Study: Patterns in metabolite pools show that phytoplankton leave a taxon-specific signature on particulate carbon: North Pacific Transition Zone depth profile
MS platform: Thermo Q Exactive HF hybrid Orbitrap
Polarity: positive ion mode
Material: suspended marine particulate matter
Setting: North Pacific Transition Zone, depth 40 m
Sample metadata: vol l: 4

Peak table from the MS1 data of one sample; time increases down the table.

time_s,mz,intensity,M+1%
732,568.112,3.9e4,-
733,305.171,3.6e5,18
733,130.134,9.1e4,-
733,161.092,8.1e4,-
733,205.118,5.4e4,-
733,294.148,4.9e4,-
733,200.103,4.5e4,-
734,109.076,3.3e5,-
734,116.071,3.1e5,-
734,333.129,3.0e5,-
734,69.045,3.0e5,-
734,128.082,2.9e5,-
734,117.102,2.9e5,-
734,140.082,2.8e5,-
734,142.098,2.8e5,-
734,143.082,2.4e5,-
734,144.113,2.3e5,-
734,347.145,2.2e5,-
734,145.097,2.2e5,-
734,155.082,2.1e5,-
734,122.072,2.1e5,-
734,131.118,2.0e5,-
734,154.098,2.0e5,-
734,166.098,1.9e5,-
734,70.066,1.8e5,-
734,146.092,1.7e5,-
734,168.113,1.6e5,-
734,93.074,1.5e5,-
734,89.035,1.4e5,-
734,100.051,1.4e5,-
734,198.124,1.4e5,-
734,150.103,1.3e5,-
734,167.093,1.3e5,-
734,114.067,1.2e5,-
734,158.093,1.2e5,-
734,138.103,1.2e5,-
734,241.155,1.1e5,-
734,140.118,1.1e5,-
734,176.092,1.1e5,-
734,138.066,1.1e5,-
